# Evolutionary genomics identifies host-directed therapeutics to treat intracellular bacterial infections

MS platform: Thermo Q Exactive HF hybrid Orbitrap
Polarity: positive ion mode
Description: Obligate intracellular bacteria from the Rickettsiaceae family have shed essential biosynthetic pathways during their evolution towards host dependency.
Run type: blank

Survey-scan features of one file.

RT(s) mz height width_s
656 582.5559 8.7e4 12
656 223.1693 8.0e4 5
656 936.8867 2.2e5 7
656 880.8232 1.9e5 8
656 226.2166 1.8e5 16
656 287.1487 1.7e5 14
656 661.5601 1.5e5 6
656 581.4964 1.4e5 3
656 606.5533 1.0e5 4
656 251.1853 7.9e4 9
657 829.7257 4.7e5 5
657 263.2692 2.6e5 9
657 632.6328 2.2e5 3
657 648.5922 1.2e5 4
657 583.5131 1.1e5 41
657 640.6628 1.1e5 4
657 1356.2592 1.1e5 2
657 550.5110 4.7e5 7
657 908.8619 4.3e5 6
657 339.3450 2.0e5 2
657 682.6405 2.0e5 7
657 419.3519 1.8e5 7
657 399.3469 1.2e5 4
657 635.5445 1.1e5 3
657 301.1473 9.4e4 9
658 603.5346 3.7e5 8
658 918.8437 3.3e5 10
658 334.1989 3.2e5 7
658 1354.2513 2.6e5 5
658 221.2223 2.6e5 9
658 604.5379 2.4e5 4
658 703.7095 2.0e5 6
658 476.4181 1.7e5 8
658 327.0780 1.6e5 9
658 547.4720 1.3e5 6
658 865.8019 1.3e5 5
658 416.3734 1.1e5 5
658 940.7180 1.1e5 3
658 905.8323 5.1e5 7
658 932.8639 4.8e5 9
658 897.7308 3.4e5 6
658 930.8464 2.7e5 5
658 394.3529 2.6e5 28
658 273.2576 1.9e5 4
658 1315.2887 1.9e5 4
658 228.2322 1.6e5 9
658 551.5038 1.3e5 4
658 794.7233 1.2e5 5
658 361.3423 1.1e5 4
658 786.7007 3.0e5 3
658 857.7479 2.9e5 5
658 518.4937 2.9e5 44
658 917.8294 2.8e5 10
658 333.3361 2.1e5 5
658 247.2418 1.7e5 5
658 414.2306 1.6e5 6
658 658.6517 1.4e5 4
658 279.1590 1.3e5 6
658 485.4677 1.2e5 5
659 577.5188 5.8e5 8
659 674.6720 5.7e5 5
659 475.4147 4.8e5 7
659 243.2108 4.5e5 5
659 301.7863 4.2e5 4
659 778.5897 4.0e5 7
659 1342.2897 3.5e5 4
659 1331.3094 2.9e5 4
659 257.2262 2.8e5 5
659 853.7971 2.8e5 5
659 333.3237 2.7e5 5
659 958.8798 2.2e5 7
659 229.1950 1.9e5 4
659 333.5867 1.8e5 5
659 662.9490 1.5e5 8
659 1423.2533 1.5e5 4
659 884.7664 1.5e5 7
659 313.2885 1.5e5 4
659 821.7423 1.4e5 5
659 362.1938 1.4e5 8
659 631.6221 1.3e5 28
659 226.1801 1.3e5 13
659 258.2792 1.2e5 5
659 580.4939 3.1e5 9
659 423.2830 3.0e5 9
659 333.5747 2.2e5 5
659 1361.3506 2.2e5 4
659 383.3309 2.1e5 8
659 888.8014 1.7e5 8
659 370.3409 1.7e5 3
659 745.7570 1.6e5 6
659 314.1467 1.2e5 18
659 399.3945 1.2e5 10
659 629.5511 1.1e5 5
660 1355.2550 2.5e5 7
660 759.7724 2.3e5 5
660 898.7349 2.1e5 6
660 420.3191 2.0e5 8
660 823.7587 2.0e5 8
660 963.9051 1.9e5 8
660 1539.3991 1.5e5 6
660 354.2733 1.4e5 4
660 333.8366 1.3e5 4
660 249.1848 1.1e5 8
660 944.8597 1.1e5 7
660 847.7571 1.0e5 9
660 929.8354 3.7e5 3
660 699.5958 3.1e5 7
660 408.3685 2.6e5 9
660 271.1456 2.4e5 31
660 287.2731 2.3e5 4
660 974.9034 2.3e5 8
660 233.2264 2.2e5 4
660 385.3787 2.1e5 8
660 594.6018 1.9e5 8
660 647.4585 1.6e5 4
660 876.8532 1.5e5 2
660 394.2802 1.2e5 8
660 302.1408 9.4e4 9
661 315.2530 3.3e5 11
661 928.8331 3.2e5 5
661 371.3154 3.1e5 9
661 339.3457 1.5e5 3
661 688.5212 1.4e5 3
661 290.2689 1.2e5 13
661 372.1838 8.5e4 10
661 838.7860 2.5e5 12
661 374.2537 1.5e5 10
661 723.5109 1.2e5 3
661 604.6029 1.0e5 10
661 251.1853 7.6e4 25
662 226.9516 1.7e5 47
662 328.3210 1.4e5 6
662 453.3981 1.1e5 4
662 801.7204 1.1e5 4
662 388.2688 9.2e4 5
662 609.5289 8.7e4 19
662 667.6909 4.0e5 11
662 301.7915 2.8e5 5
662 680.7030 2.1e5 4
662 553.4595 1.0e5 13
662 471.4525 8.5e4 10
663 694.7187 2.4e5 13
663 626.6474 1.0e5 6
663 486.4270 8.1e4 16
663 442.3009 8.0e4 54
663 844.7432 7.7e4 9
664 389.2284 1.1e5 66
664 709.5157 1.5e5 54
665 843.7411 1.0e5 8
666 1573.4277 1.1e5 4
666 301.1465 8.3e4 9
667 892.8273 1.4e5 14
668 865.8050 2.1e5 9
668 869.7570 1.3e5 7
669 890.8177 4.1e5 10
669 834.7918 7.9e4 10
669 896.7760 1.3e5 8
669 415.2116 9.1e4 51
669 335.1253 7.9e4 50
669 864.8018 3.4e5 8
669 866.8105 8.5e4 11
670 337.2358 9.3e4 53
670 895.7732 1.7e5 8
670 569.4332 1.0e5 16
671 891.8203 2.9e5 8
671 250.9031 9.7e4 58
673 296.2198 1.9e5 53
673 301.7889 1.8e5 11
674 687.4436 9.4e4 37
675 372.3200 7.9e4 4
676 419.3517 7.8e4 3
677 301.7971 1.1e5 4
677 601.5197 8.8e4 22
679 410.3478 1.1e5 30
679 853.8049 3.3e5 6
679 376.2331 1.2e5 39
679 881.8299 1.3e5 4
680 974.9116 3.1e5 7
680 934.8786 2.4e5 9
680 857.7568 2.1e5 6
680 852.8016 5.7e5 6
680 962.9105 5.0e5 6
680 948.8954 3.8e5 6
680 930.8490 2.5e5 8
680 919.8465 1.9e5 7
680 936.8938 1.8e5 6
680 922.8796 1.3e5 6
680 899.7458 1.1e5 5
680 494.3593 8.6e4 29
681 988.9268 4.1e5 6
681 473.2649 1.8e5 52
681 925.7624 9.2e4 6
681 935.8041 9.1e4 6
681 932.8632 2.4e5 10
681 975.9149 1.9e5 6
682 301.7934 2.5e5 7
682 309.1309 1.1e5 30
682 921.8652 8.1e4 10
682 945.8602 1.5e5 6
684 472.4349 7.8e4 5
